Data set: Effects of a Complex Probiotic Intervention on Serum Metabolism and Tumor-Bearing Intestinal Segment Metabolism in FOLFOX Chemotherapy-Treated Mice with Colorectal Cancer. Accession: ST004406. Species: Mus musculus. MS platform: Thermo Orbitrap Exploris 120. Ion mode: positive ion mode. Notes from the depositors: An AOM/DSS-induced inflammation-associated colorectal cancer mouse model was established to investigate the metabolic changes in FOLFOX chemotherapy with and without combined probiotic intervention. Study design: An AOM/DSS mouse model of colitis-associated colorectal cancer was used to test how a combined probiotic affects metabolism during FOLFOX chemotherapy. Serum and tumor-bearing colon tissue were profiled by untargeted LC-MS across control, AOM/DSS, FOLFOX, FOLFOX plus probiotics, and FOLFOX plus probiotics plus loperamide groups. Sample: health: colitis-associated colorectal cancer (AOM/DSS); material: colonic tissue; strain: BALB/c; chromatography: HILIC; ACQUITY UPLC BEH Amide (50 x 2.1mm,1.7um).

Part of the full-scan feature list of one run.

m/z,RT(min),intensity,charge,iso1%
327.231,0.39,4.5e5,-,-
129.102,0.39,3.4e5,-,-
356.291,0.39,3.0e5,-,-
305.136,0.39,3.0e5,-,-
277.179,0.39,2.4e5,-,-
305.247,0.39,2.4e5,-,-
234.098,0.39,2.3e5,-,-
215.139,0.39,2.0e5,-,-
295.227,0.39,2.0e5,-,-
125.107,0.39,1.7e5,-,-
275.099,0.39,1.2e5,-,-
277.216,0.39,1.2e5,-,-
291.074,0.39,1.1e5,-,-
435.287,0.40,1.9e6,1,23
254.196,0.40,1.3e6,-,-
295.129,0.40,1.1e6,-,-
356.262,0.40,1.0e6,-,-
339.227,0.40,1.0e6,-,-
173.128,0.40,9.7e5,-,-
382.295,0.40,9.6e5,1,21
454.329,0.40,9.2e5,-,-
332.218,0.40,8.9e5,-,-
410.326,0.40,8.8e5,-,-
771.514,0.40,8.4e5,1,42
406.295,0.40,8.3e5,-,-
577.519,0.40,8.0e5,-,-
162.055,0.40,7.3e5,-,-
403.224,0.40,7.2e5,-,-
339.252,0.40,7.1e5,-,-
792.575,0.40,7.0e5,-,-
247.094,0.40,6.5e5,-,-
787.488,0.40,5.7e5,-,-
279.231,0.40,5.3e5,-,-
229.154,0.40,5.0e5,-,-
385.235,0.40,4.4e5,1,26
408.310,0.40,4.3e5,-,-
165.112,0.40,4.1e5,-,-
396.293,0.40,4.0e5,-,-
328.233,0.40,3.5e5,-,-
297.217,0.40,3.5e5,-,-
226.165,0.40,3.0e5,-,-
337.237,0.40,3.0e5,-,-
401.209,0.40,2.4e5,-,-
179.118,0.40,1.9e5,-,-
383.219,0.42,1.1e6,1,23
192.159,0.42,1.1e6,-,-
431.253,0.42,8.3e5,1,21
399.193,0.42,6.1e5,-,-
378.263,0.42,5.6e5,-,-
360.253,0.42,5.3e5,-,-
294.145,0.42,4.1e5,-,-
902.574,0.42,4.1e5,-,-
74.060,0.42,3.6e5,-,-
304.186,0.42,3.1e5,-,-
313.237,0.42,3.1e5,-,-
270.191,0.42,2.6e5,-,-
802.560,0.42,2.1e5,-,-
165.102,0.42,2.0e5,-,-
781.549,0.42,1.9e5,-,-
584.473,0.42,1.8e5,-,-
703.214,0.42,1.8e5,1,59
326.219,0.42,1.7e5,-,-
805.548,0.42,1.6e5,-,-
359.219,0.43,1.6e6,1,29
263.200,0.43,1.2e6,-,-
375.193,0.43,9.7e5,-,-
354.264,0.43,7.8e5,-,-
253.165,0.43,7.5e5,-,-
796.584,0.43,5.5e5,-,-
539.287,0.43,4.5e5,1,31
495.319,0.43,4.3e5,1,24
301.217,0.43,3.2e5,-,-
808.549,0.43,2.9e5,1,39
784.548,0.43,2.8e5,-,-
826.558,0.43,2.0e5,-,-
493.304,0.43,1.5e5,-,-
515.288,0.43,1.4e5,-,-
812.579,0.43,1.3e5,-,-
205.118,0.44,1.1e6,-,-
700.572,0.44,9.1e5,-,-
314.207,0.44,8.8e5,1,14
288.199,0.44,6.2e5,-,-
579.317,0.44,4.8e5,-,-
89.071,0.44,4.7e5,-,-
426.321,0.44,3.9e5,-,-
768.553,0.44,3.7e5,-,-
394.259,0.44,3.3e5,-,-
145.076,0.44,2.9e5,-,-
361.235,0.44,2.1e5,-,-
358.241,0.44,1.9e5,-,-
357.204,0.44,1.8e5,-,-
415.188,0.44,1.8e5,-,-
363.253,0.44,1.8e5,-,-
311.221,0.44,1.7e5,-,-
512.416,0.44,1.2e5,-,-
301.119,0.45,1.7e6,-,-
261.126,0.45,1.6e6,-,-
459.284,0.45,1.4e6,1,26
279.137,0.45,1.3e6,-,-
246.242,0.45,1.2e6,-,-
422.290,0.45,6.5e5,1,27
286.310,0.45,5.9e5,-,-
439.319,0.45,5.6e5,-,-
379.200,0.45,5.1e5,-,-
399.213,0.45,3.1e5,-,-
295.157,0.45,3.0e5,-,-
427.299,0.45,2.7e5,-,-
170.071,0.45,2.7e5,-,-
403.245,0.45,2.0e5,-,-
497.240,0.45,1.7e5,-,-
143.081,0.45,1.4e5,-,-
151.096,0.46,2.1e6,-,-
233.078,0.46,2.0e6,-,-
482.360,0.46,1.6e6,1,23
173.078,0.46,1.4e6,-,-
124.052,0.46,1.3e6,-,-
218.092,0.46,1.3e6,1,13
212.149,0.46,1.2e6,-,-
283.128,0.46,1.0e6,-,-
149.074,0.46,9.2e5,-,-
334.143,0.46,8.0e5,-,-
260.160,0.46,6.0e5,-,-
475.258,0.46,5.7e5,-,-
146.060,0.46,5.6e5,-,-
168.123,0.46,5.6e5,-,-
89.060,0.46,3.9e5,-,-
80.049,0.46,3.7e5,-,-
401.283,0.46,3.3e5,-,-
189.052,0.46,3.1e5,-,-
308.160,0.46,2.9e5,-,-
133.086,0.46,2.1e5,-,-
484.376,0.46,1.8e5,-,-
119.060,0.46,1.8e5,-,-
282.142,0.46,1.6e5,-,-
395.108,0.46,1.6e5,-,-
147.055,0.46,1.5e5,-,-
112.999,0.46,1.2e5,-,-
172.087,0.46,1.1e5,-,-
284.206,0.47,1.8e6,1,12
256.175,0.47,1.8e6,-,-
328.321,0.47,1.3e6,1,22
277.104,0.47,1.0e6,-,-
456.344,0.47,9.9e5,1,25
533.334,0.47,9.7e5,-,-
433.268,0.47,9.6e5,-,-
186.964,0.47,7.4e5,-,-
202.938,0.47,6.9e5,-,-
325.216,0.47,5.5e5,-,-
310.310,0.47,4.0e5,-,-
218.912,0.47,3.6e5,-,-
449.242,0.47,3.4e5,-,-
374.220,0.47,2.5e5,-,-
344.217,0.47,2.1e5,-,-
210.040,0.47,1.8e5,-,-
581.239,0.47,1.3e5,-,-
188.081,0.47,1.1e5,-,-
298.116,0.47,1.1e5,-,-
218.211,0.48,7.0e5,-,-
279.097,0.48,6.8e5,-,-
130.086,0.48,6.6e5,-,-
107.967,0.48,6.3e5,-,-
102.055,0.48,4.8e5,-,-
318.148,0.48,4.7e5,-,-
139.914,0.48,3.5e5,-,-
290.171,0.48,2.7e5,-,-
74.099,0.48,1.5e5,-,-
290.269,0.49,1.7e6,1,14
349.208,0.49,7.0e5,-,-
328.233,0.49,5.8e5,-,-
123.940,0.49,4.5e5,-,-
305.157,0.49,4.3e5,-,-
321.131,0.49,4.3e5,-,-
304.150,0.49,3.7e5,-,-
286.139,0.49,3.5e5,-,-
418.246,0.49,3.1e5,-,-
184.003,0.49,3.0e5,-,-
126.055,0.49,3.0e5,-,-
235.107,0.49,2.4e5,-,-
206.138,0.49,2.3e5,-,-
168.025,0.49,2.3e5,-,-
383.255,0.49,1.8e5,-,-
200.902,0.49,1.6e5,-,-
224.892,0.49,1.5e5,-,-
244.136,0.49,1.4e5,-,-
208.918,0.49,1.3e5,-,-
185.164,0.49,1.1e5,-,-
375.214,0.50,1.9e6,1,21
391.188,0.50,1.3e6,1,23
246.152,0.50,1.3e6,1,12
335.221,0.50,1.2e6,1,23
298.274,0.50,1.2e6,1,17
205.118,0.50,1.0e6,-,-
370.258,0.50,8.3e5,1,24
113.071,0.50,7.1e5,-,-
235.128,0.50,5.4e5,-,-
149.071,0.50,4.2e5,-,-
163.123,0.50,4.0e5,-,-
104.992,0.50,3.1e5,-,-
214.155,0.50,2.7e5,-,-
227.175,0.50,2.4e5,-,-
